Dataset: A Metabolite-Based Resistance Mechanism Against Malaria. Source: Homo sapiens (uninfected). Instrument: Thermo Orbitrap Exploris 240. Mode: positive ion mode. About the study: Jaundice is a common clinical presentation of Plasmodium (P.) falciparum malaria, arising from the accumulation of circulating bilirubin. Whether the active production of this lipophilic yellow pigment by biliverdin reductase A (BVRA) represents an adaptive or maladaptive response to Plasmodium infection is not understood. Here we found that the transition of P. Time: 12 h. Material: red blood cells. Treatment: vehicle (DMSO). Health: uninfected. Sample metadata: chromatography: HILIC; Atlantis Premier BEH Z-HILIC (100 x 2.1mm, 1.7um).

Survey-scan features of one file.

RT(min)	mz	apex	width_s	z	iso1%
17.05	891.5847	2.5e5	29	-	-
17.05	839.8329	2.2e5	9	-	-
17.05	798.7364	2.2e5	19	-	-
17.05	800.6822	2.2e5	8	-	-
17.05	888.9971	1.4e5	12	-	-
17.07	796.2628	5.4e5	11	-	-
17.07	779.7906	3.5e5	32	-	-
17.07	844.3282	3.1e5	13	-	-
17.07	760.5986	3.0e5	8	-	-
17.07	850.3919	2.9e5	35	-	-
17.07	756.6496	2.8e5	30	-	-
17.07	882.4637	2.8e5	16	-	-
17.07	799.6840	2.6e5	6	-	-
17.07	802.2078	2.3e5	14	-	-
17.07	760.2981	2.2e5	20	-	-
17.07	850.5581	2.1e5	19	-	-
17.07	896.7594	2.0e5	14	-	-
17.07	844.1632	1.9e5	21	3	187
17.07	796.6293	1.3e5	17	-	-
17.08	779.4261	4.8e5	7	-	-
17.08	838.7203	3.7e5	17	2	69
17.08	837.2744	3.2e5	22	1	65
17.08	797.7900	3.1e5	11	1	71
17.08	887.2906	2.7e5	20	-	-
17.08	756.3991	2.6e5	19	-	-
17.08	723.1920	2.6e5	29	-	-
17.08	839.1659	2.5e5	15	-	-
17.08	888.2910	2.4e5	37	-	-
17.08	794.9987	2.4e5	25	-	-
17.08	88.5679	2.0e5	35	-	-
17.08	858.3376	1.9e5	6	-	-
17.08	757.9501	1.9e5	8	-	-
17.08	802.3651	1.8e5	22	-	-
17.08	798.9453	1.8e5	7	-	-
17.08	857.0679	1.8e5	6	-	-
17.08	846.7189	1.7e5	23	-	-
17.08	795.3149	1.7e5	8	-	-
17.08	887.5256	1.7e5	16	-	-
17.08	88.5621	1.7e5	32	-	-
17.08	892.7013	1.5e5	6	-	-
17.08	88.5562	1.5e5	36	-	-
17.08	93.4636	1.4e5	39	-	-
17.08	88.5796	1.2e5	32	-	-
17.08	88.5504	1.2e5	31	-	-
17.10	721.2392	5.4e5	9	-	-
17.10	800.1023	3.6e5	11	-	-
17.10	841.9434	3.1e5	12	-	-
17.10	842.0553	2.8e5	18	-	-
17.10	799.8922	2.8e5	22	-	-
17.10	844.7181	2.8e5	22	-	-
17.10	793.8917	2.4e5	11	-	-
17.10	758.4998	2.3e5	6	-	-
17.10	805.5808	2.2e5	30	-	-
17.10	723.0963	2.1e5	5	3	120
17.10	857.8691	1.7e5	15	-	-
17.10	795.9459	1.6e5	12	-	-
17.10	88.5738	1.4e5	38	-	-
17.10	894.7596	1.3e5	6	-	-
17.10	144.9565	1.1e5	38	-	-
17.12	799.6326	4.0e5	17	-	-
17.12	846.8848	3.1e5	16	-	-
17.12	843.3314	2.7e5	24	-	-
17.12	64.0156	2.6e5	109	-	-
17.12	805.4761	2.0e5	17	-	-
17.12	887.1733	1.9e5	9	-	-
17.12	794.3150	1.6e5	19	-	-
17.12	838.3851	1.3e5	5	-	-
17.12	779.2446	1.2e5	6	-	-
17.12	793.0484	1.2e5	6	-	-
17.13	850.3357	4.5e5	8	-	-
17.13	841.9987	4.2e5	6	-	-
17.13	800.3125	3.9e5	9	-	-
17.13	843.2194	3.4e5	5	-	-
17.13	838.0530	3.3e5	27	2	66
17.13	894.0534	2.9e5	25	-	-
17.13	846.9407	2.3e5	39	-	-
17.13	758.6509	2.3e5	20	2	117
17.13	797.8420	2.3e5	21	-	-
17.13	797.6851	2.1e5	19	-	-
17.13	837.3313	1.7e5	16	-	-
17.13	888.8215	1.5e5	8	-	-
17.13	760.0470	1.5e5	9	-	-
17.13	795.7360	1.2e5	17	-	-
17.13	90.0911	1.1e5	17	-	-
17.15	796.1040	3.5e5	21	-	-
17.15	891.6449	2.9e5	21	-	-
17.15	839.3864	1.8e5	19	2	115
17.15	210.1095	9.5e4	21	-	-
17.16	838.8314	5.1e5	12	-	-
17.16	850.2804	3.6e5	38	-	-
17.16	882.6309	3.5e5	3	-	-
17.16	793.9973	3.4e5	30	-	-
17.16	779.3349	3.1e5	16	-	-
17.16	887.2315	2.6e5	37	-	-
17.16	795.5266	2.5e5	26	-	-
17.16	793.9457	2.3e5	15	-	-
17.16	890.2921	2.1e5	10	-	-
17.16	802.4184	1.8e5	20	-	-
17.16	846.2202	1.4e5	6	-	-
17.16	93.5006	1.3e5	31	-	-
17.18	840.6100	4.7e5	7	-	-
17.18	796.0514	2.9e5	8	-	-
17.18	844.2184	2.8e5	19	-	-
17.18	894.1722	2.7e5	35	-	-
17.18	805.6871	2.7e5	21	-	-
17.18	839.1624	2.3e5	7	-	-
17.18	882.5205	2.2e5	22	-	-
17.18	888.4678	2.2e5	34	-	-
17.18	892.8791	2.2e5	31	-	-
17.18	759.7998	2.1e5	11	-	-
17.18	885.7977	1.7e5	9	-	-
17.18	93.4945	1.7e5	37	-	-
17.18	758.2505	1.6e5	14	-	-
17.18	149.9525	1.3e5	37	-	-
17.18	795.8415	1.2e5	8	-	-
17.18	93.4574	1.1e5	16	-	-
17.19	796.2609	3.5e5	5	-	-
17.19	799.9965	3.2e5	5	-	-
17.19	797.7355	2.8e5	12	-	-
17.19	887.9969	2.5e5	32	-	-
17.19	714.7251	2.0e5	40	-	-
17.19	850.2250	2.0e5	17	-	-
17.19	756.3493	2.0e5	17	-	-
17.19	889.1169	1.9e5	11	-	-
17.19	796.6832	1.9e5	17	-	-
17.19	93.4698	1.8e5	39	-	-
17.19	758.6000	1.8e5	6	-	-
17.19	194.9746	1.0e5	28	-	-
17.21	721.3350	5.4e5	17	-	-
17.21	889.7619	5.0e5	17	-	-
17.21	889.7040	4.7e5	9	-	-
17.21	800.0493	3.6e5	16	-	-
17.21	797.8948	3.2e5	18	-	-
17.21	723.2393	2.6e5	31	-	-
17.21	888.0555	2.5e5	28	-	-
17.21	885.7423	2.5e5	10	-	-
17.21	839.2785	2.4e5	8	-	-
17.21	896.5240	2.4e5	29	-	-
17.21	892.4692	2.3e5	17	-	-
17.21	887.8797	2.1e5	9	1	74
17.21	688.5007	1.7e5	6	-	-
17.21	847.0520	1.7e5	11	-	-
17.21	793.4174	1.5e5	5	-	-
17.21	896.4075	1.4e5	7	-	-
17.21	798.6838	1.4e5	15	-	-
17.21	846.6633	1.2e5	20	3	192
17.21	835.4936	1.1e5	8	-	-
17.22	894.5242	2.5e5	30	-	-
17.22	756.4501	2.4e5	12	-	-
17.22	838.3292	2.1e5	15	1	73
17.22	887.1737	2.1e5	6	-	-
17.22	850.0568	1.5e5	10	-	-
17.24	797.5273	5.8e5	10	-	-
17.24	841.8881	3.4e5	11	3	88
17.24	802.3132	3.4e5	4	-	-
17.24	846.7727	3.0e5	6	3	77
17.24	800.1551	2.7e5	17	-	-
17.24	839.4439	2.7e5	12	-	-
17.24	756.4991	2.5e5	12	-	-
17.24	844.0002	2.4e5	15	-	-
17.24	882.3532	2.1e5	19	-	-
17.24	839.7201	1.9e5	11	-	-
17.24	93.4883	1.9e5	39	-	-
17.24	805.7933	1.8e5	12	-	-
17.24	896.2896	1.8e5	7	-	-
17.24	759.8985	1.8e5	5	2	81
17.24	893.7597	1.7e5	18	-	-
17.24	802.7343	1.7e5	17	-	-
17.24	837.0529	1.7e5	8	-	-
17.24	793.7869	1.6e5	11	-	-
17.24	832.2705	1.4e5	9	-	-
17.24	780.0644	1.2e5	9	-	-
17.24	795.7869	1.2e5	5	-	-
17.25	844.4398	5.0e5	17	-	-
17.25	757.0009	4.5e5	6	-	-
17.25	889.8804	4.1e5	17	-	-
17.25	844.2728	3.7e5	16	-	-
17.25	887.9376	3.2e5	5	-	-
17.25	850.4470	2.9e5	7	-	-
17.25	891.8228	2.8e5	18	-	-
17.25	843.2755	2.8e5	21	-	-
17.25	762.1962	2.7e5	7	-	-
17.25	857.7682	2.6e5	11	-	-
17.25	890.0572	2.4e5	8	-	-
17.25	721.5260	2.3e5	13	-	-
17.25	794.0502	2.2e5	15	1	69
17.25	793.2064	2.1e5	10	-	-
17.25	838.2737	2.0e5	15	3	84
17.25	721.0485	1.9e5	17	-	-
17.25	838.4406	1.7e5	12	-	-
17.25	795.3663	1.6e5	15	-	-
17.25	896.1717	1.1e5	8	-	-
17.27	799.0519	4.2e5	13	-	-
17.27	794.2095	2.5e5	8	1	47
17.27	805.6358	2.3e5	13	-	-
17.27	887.4077	2.2e5	19	-	-
17.27	805.4231	2.1e5	15	-	-
17.27	888.5265	2.0e5	16	1	59
17.27	793.8396	1.7e5	12	-	-
17.27	836.4415	1.5e5	8	-	-
17.27	192.9758	1.4e5	45	-	-
17.28	840.1647	2.9e5	10	-	-
17.28	759.6514	2.7e5	12	2	112
17.28	846.6068	2.2e5	11	2	104
17.28	837.8845	2.2e5	12	-	-
17.28	795.9991	2.1e5	21	-	-
17.28	892.4104	1.9e5	7	-	-
17.28	886.3505	1.6e5	6	-	-
17.28	887.5257	1.6e5	4	-	-
17.28	857.0663	1.5e5	9	-	-
17.28	795.2618	1.2e5	5	-	-
17.28	846.4405	1.2e5	8	-	-
17.28	88.5855	1.0e5	11	-	-
17.30	887.3486	3.1e5	16	1	82
17.30	885.6307	2.7e5	8	-	-
17.30	888.9380	2.0e5	9	-	-
17.30	843.1643	1.9e5	19	-	-
17.30	889.4098	1.7e5	7	-	-
17.30	847.8267	1.6e5	14	-	-
17.30	896.8186	1.5e5	11	-	-
17.30	800.7341	1.1e5	8	-	-
17.32	793.9442	2.5e5	8	1	59
17.32	190.9790	2.5e5	48	-	-
17.32	758.2006	2.3e5	18	-	-
17.32	758.4502	2.3e5	5	-	-
17.32	891.3530	1.9e5	9	-	-
17.32	794.1551	1.8e5	5	-	-
17.32	885.4650	1.8e5	37	-	-
17.32	813.2149	1.7e5	6	-	-
17.32	794.4726	1.6e5	5	-	-
17.32	805.5296	1.5e5	13	-	-
17.33	721.4780	3.4e5	6	-	-
17.33	857.1675	2.5e5	28	-	-
17.33	798.9470	2.1e5	10	-	-
17.33	893.8186	2.1e5	10	-	-
17.33	845.0524	1.9e5	17	-	-
17.33	755.0987	1.9e5	7	-	-
17.33	839.6101	1.7e5	10	-	-
17.33	837.1635	1.7e5	6	-	-
17.33	889.0559	1.7e5	6	-	-
17.33	795.6304	1.6e5	9	-	-
17.33	850.7250	1.5e5	10	-	-
17.33	98.9679	1.4e5	7	-	-
17.33	886.2917	1.3e5	5	-	-
17.33	98.9744	1.3e5	9	-	-
17.33	128.0704	7.7e4	40	-	-
17.35	837.9958	3.3e5	8	-	-
17.35	796.4724	3.1e5	6	-	-
17.35	798.9992	2.7e5	7	-	-
17.35	838.3866	2.1e5	11	-	-
17.35	894.5830	1.9e5	19	-	-
17.35	800.4696	1.9e5	6	-	-
17.35	894.6425	1.6e5	11	-	-
17.35	723.4311	1.6e5	7	-	-
17.35	888.8205	1.5e5	6	-	-
17.35	795.3131	1.3e5	6	-	-
17.35	203.2226	9.2e4	8	-	-
17.36	888.1148	2.8e5	10	-	-
17.36	758.7009	2.3e5	5	-	-
17.36	759.7512	1.7e5	10	-	-
17.36	838.4411	1.6e5	6	-	-
17.36	890.2337	1.4e5	8	-	-
17.36	886.5256	1.4e5	13	-	-
17.36	882.2966	1.3e5	7	-	-
17.36	882.5760	1.3e5	8	-	-
17.36	857.8697	1.2e5	11	-	-
17.36	93.4574	8.0e4	4	-	-
17.38	894.2894	3.8e5	7	-	-
17.38	844.1094	2.0e5	16	1	68
17.38	847.9949	1.8e5	5	-	-
17.38	839.3871	1.8e5	5	-	-
17.38	756.5498	1.5e5	22	-	-
17.38	795.4205	1.5e5	7	-	-
17.38	850.1110	1.4e5	5	-	-
17.38	794.4194	9.5e4	9	-	-
17.38	801.9435	9.2e4	4	-	-
17.39	885.8545	1.9e5	7	-	-
17.39	714.8088	9.4e4	8	-	-
17.41	896.4677	1.5e5	8	-	-
17.41	895.4066	1.4e5	6	-	-
17.42	758.3495	1.8e5	6	-	-
17.42	757.7017	1.7e5	5	-	-
17.42	846.7741	1.6e5	10	-	-
17.42	882.4645	1.4e5	10	-	-
17.42	799.8386	1.1e5	7	-	-
17.42	846.1642	9.6e4	8	-	-
17.42	793.3656	8.7e4	6	-	-
17.42	896.2923	6.9e4	6	-	-
17.44	805.7411	1.3e5	5	-	-
17.44	896.6420	1.3e5	8	-	-
17.44	885.4080	1.1e5	6	-	-
17.44	131.1177	1.0e5	53	-	-
17.44	894.7597	9.4e4	8	-	-
17.45	838.4939	1.3e5	7	-	-
17.45	800.6321	1.1e5	6	-	-
17.45	887.6470	7.7e4	6	-	-
17.47	892.9416	1.6e5	5	-	-
17.47	721.4783	1.1e5	6	-	-
17.47	374.3008	8.2e4	51	-	-
17.47	795.9459	6.7e4	6	-	-
17.48	114.0911	1.5e5	97	-	-
17.48	888.9977	9.9e4	5	-	-
17.50	113.1071	5.2e5	52	1	7
17.50	72.0807	2.9e5	25	-	-
17.50	184.1805	2.2e5	25	-	-
17.50	857.0650	8.4e4	7	-	-
17.50	117.1384	7.9e4	15	-	-
17.51	194.1172	3.0e5	22	-	-
17.51	143.1541	1.4e5	17	-	-
17.51	182.1649	1.3e5	24	-	-
17.53	90.0911	1.1e5	64	-	-
17.53	69.0446	7.0e4	53	-	-
17.54	139.1228	2.6e5	22	-	-
17.54	157.1333	1.2e5	91	-	-
17.54	156.1493	8.5e4	21	-	-
17.54	144.1381	6.2e4	18	-	-
17.56	167.1540	1.6e5	23	-	-
17.56	210.1962	6.9e4	22	-	-
17.59	75.0933	6.7e4	18	-	-
17.64	116.1068	1.2e5	24	-	-
17.71	194.1172	2.9e5	40	-	-
18.15	111.0914	6.0e5	6	-	-
18.15	114.0660	2.8e5	31	-	-
18.27	111.0915	5.8e5	11	-	-
18.27	115.1227	3.0e5	34	-	-
18.36	194.1172	1.5e5	12	-	-
18.41	111.0915	5.3e5	20	-	-
18.53	194.1173	1.3e5	6	-	-
18.67	194.1172	1.3e5	9	-	-
18.70	76.0391	2.4e5	413	-	-
18.79	194.1171	1.4e5	8	-	-
18.90	194.1171	1.4e5	6	-	-
18.99	194.1171	1.4e5	9	-	-
19.15	74.0971	1.2e5	4	-	-
19.28	239.1485	4.2e5	117	-	-
19.33	194.1171	1.6e5	19	-	-
19.55	194.1171	1.6e5	10	-	-
19.58	60.0442	4.9e5	57	-	-
19.67	74.0954	1.7e5	6	-	-
19.77	74.0973	1.1e5	7	-	-
19.80	194.1171	1.6e5	17	-	-
19.87	60.0442	5.3e5	17	-	-
